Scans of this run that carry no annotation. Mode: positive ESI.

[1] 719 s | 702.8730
above 60% of base peak: 226.9503 | 25-60%: 430.9148 | 5-25%: 698.9603 / 685.4306 / 663.4473 / 634.8727 / 569.3795 / 568.9211 / 567.8962 / 566.8954 / 498.8960 / 439.2079 / 432.9156 / 363.9228 / 362.9277 / 335.1978 / 292.9583 / 228.9473 / 227.9540 / 196.1009 / 158.9654 / 123.8438

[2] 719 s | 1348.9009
above 60% of base peak: 685.4335 | 25-60%: 686.4412 | 5-25%: 1348.8846 / 687.4419 / 226.9523 | below 5%: 1326.2485 / 1144.7524 / 1060.7844 / 1016.7543 / 726.4634 / 704.4328 / 685.7817 / 685.3150 / 430.9260 / 311.0035 / 294.9303 / 276.9574 / 227.9516

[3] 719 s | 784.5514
above 60% of base peak: 685.4345 / 122.0965 | 25-60%: 686.4344 / 123.0916 | 5-25%: 784.5467 / 780.5285 / 687.4326 / 665.4535 / 573.8547 / 567.9057 / 551.3174 / 515.8831 / 495.2614 / 439.1970 / 423.2755 / 362.9297 / 226.9527 / 158.9635 / 147.1233 / 124.0883 / 118.1206 / 118.0459

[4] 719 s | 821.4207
above 60% of base peak: 686.4363 / 685.4367 | 5-25%: 819.5987 / 774.8228 / 769.7233 / 727.4648 / 726.4603 / 688.4481 / 687.4406 / 671.2214 / 652.8781 / 566.8842 / 538.9720 / 393.1929 / 362.9287 / 355.1787 / 200.9607 / 174.9401 / 163.1219 / 161.1087 / 160.1207 / 157.0838

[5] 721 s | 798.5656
above 60% of base peak: 136.1116 | 5-25%: 795.8712 / 685.4285 / 672.8974 / 627.4630 / 592.8509 / 558.8604 / 538.1122 / 498.9078 / 484.9501 / 449.3383 / 430.9144 / 313.0668 / 294.9370 / 226.9500 / 219.1051 / 138.1011 / 137.1109 / 135.1195 / 133.0768 / 121.0873 / 120.0786

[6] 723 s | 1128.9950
above 60% of base peak: 466.5320 | 25-60%: 467.5369 / 362.9223 | 5-25%: 1128.9869 / 1125.5680 / 1061.4182 / 1008.3000 / 933.5341 / 719.8462 / 664.7968 / 634.8780 / 560.2388 / 529.3676 / 469.5436 / 447.9142 / 446.9123 / 420.8958 / 295.9365 / 226.9821 / 226.9512 / 198.9597 / 158.9630

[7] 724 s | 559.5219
above 60% of base peak: 559.5142 | 5-25%: 557.5600 / 557.4840 / 557.4556 / 557.3720 / 557.3297 / 557.0573 / 556.5406 / 493.2643 / 419.2263 / 354.8741 / 352.8897 / 352.8262 / 335.1642 / 285.2690 / 284.9161 / 226.9511 / 218.9222 / 217.0762 / 216.9351 / 147.9231 / 140.9581

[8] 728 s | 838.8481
above 60% of base peak: 226.9503 | 25-60%: 702.8553 / 566.8887 / 430.9092 / 362.9224 | 5-25%: 771.8452 / 770.8476 / 703.8627 / 702.9371 / 635.8644 / 634.8695 / 567.8821 / 498.9039 / 451.8856 / 431.9158 / 363.9287 / 294.9406 / 274.1485 / 268.9535 / 264.9375 / 227.9617 / 158.9668

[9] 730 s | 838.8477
above 60% of base peak: 226.9511 | 25-60%: 566.8842 | 5-25%: 770.8585 / 703.8666 / 702.8593 / 634.8808 / 631.4482 / 567.8981 / 498.8984 / 430.9127 / 379.9110 / 362.9245 / 294.9383 / 243.9382 / 228.9532 / 227.9511 / 158.9633 | below 5%: 671.4684 / 635.8849 / 540.8863 / 499.8956 / 175.1243

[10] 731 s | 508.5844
above 60% of base peak: 508.5811 | 5-25%: 506.5535 / 506.4745 / 505.3202 / 492.5057 / 442.2919 / 441.2991 / 439.1472 / 434.8893 / 349.0094 / 323.8681 / 266.2843 / 256.2635 / 254.2856 / 226.9534 / 226.2481 / 210.1169 / 158.9619

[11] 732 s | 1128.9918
above 60% of base peak: 466.5331 | 25-60%: 467.5378 | 5-25%: 1042.7836 / 1028.7977 / 1023.3086 / 1000.7432 / 950.6514 / 829.8038 / 814.0610 / 804.8875 / 787.8805 / 718.8322 / 703.3666 / 490.8905 / 468.5638 / 466.8033 / 448.9174 / 430.9162 / 380.9335 / 294.9308 / 226.9538 / 158.9694

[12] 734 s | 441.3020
above 60% of base peak: 441.2963 | 5-25%: 439.5016 / 439.3067 / 439.2710 / 438.9999 / 438.7748 / 438.5011 / 436.6636 / 401.2098 / 400.9906 / 398.1540 / 372.1591 / 371.1577 / 328.8698 / 296.3272 / 226.9463 / 208.9675 / 181.0848

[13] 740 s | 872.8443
above 60% of base peak: 226.9537 | 25-60%: 702.8612 | 5-25%: 838.8317 / 807.1122 / 771.8630 / 743.6461 / 692.8632 / 689.4517 / 634.8845 / 617.6101 / 566.8892 / 546.8170 / 496.5802 / 437.1905 / 432.9429 / 430.9189 / 365.1561 / 365.0268 / 362.9245 / 294.9340 / 274.0946 / 158.9639

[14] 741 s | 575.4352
above 60% of base peak: 575.4290 | 5-25%: 573.4758 / 573.3976 / 506.2991 / 463.3090 / 226.9523 | below 5%: 573.5836 / 573.3495 / 572.4180 / 561.6283 / 557.5112 / 515.8920 / 430.9107 / 371.1813 / 370.9781 / 365.1741 / 362.9271 / 240.0658 / 239.0585 / 210.2097 / 158.9629 / 96.1141

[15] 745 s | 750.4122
above 60% of base peak: 709.3823 | 25-60%: 747.8536 / 711.3748 / 710.3811 | 5-25%: 748.8481 / 747.6006 / 747.5234 / 746.8459 / 712.3807 / 686.4308 / 685.4366 / 658.7925 / 592.8147 / 566.8833 / 545.0344 / 539.3665 / 460.8443 / 407.0320 / 363.9239 / 280.9872 / 226.9502 / 203.0773

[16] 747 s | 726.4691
above 60% of base peak: 685.4381 | 25-60%: 686.4417 | 5-25%: 726.4633 / 688.4444 / 687.4333 / 685.5834 / 362.9194 | below 5%: 686.5672 / 685.7174 / 655.6079 / 617.3950 / 592.7946 / 579.7734 / 524.8582 / 502.8738 / 466.5313 / 354.8980 / 320.8703 / 294.9277 / 242.9374 / 226.9482 / 216.9252

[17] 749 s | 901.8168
above 60% of base peak: 226.9506 | 25-60%: 362.9264 | 5-25%: 899.7120 / 779.9122 / 770.9029 / 770.8564 / 702.8583 / 694.8574 / 692.8232 / 635.8430 / 634.8759 / 579.2076 / 567.3941 / 566.8955 / 551.4597 / 505.4207 / 498.9007 / 430.9155 / 420.8812 / 367.9016 / 353.1078 / 216.9280

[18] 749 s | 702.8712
above 60% of base peak: 430.9138 / 226.9518 | 25-60%: 498.9006 / 362.9255 / 158.9640 | 5-25%: 702.8746 / 638.3801 / 634.8777 / 591.3995 / 566.8865 / 545.4702 / 467.5471 / 455.3928 / 432.9178 / 431.9192 / 391.2500 / 364.9719 / 312.3004 / 294.9315 / 242.9263 / 227.9510 / 220.9271

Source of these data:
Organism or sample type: Cyanobacteria
MS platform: maXis
Preparation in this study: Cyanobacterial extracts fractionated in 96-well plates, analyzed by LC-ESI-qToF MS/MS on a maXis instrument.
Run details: method: LC-ESI-qToF MS/MS, maXis
Study: Cyanobacteria
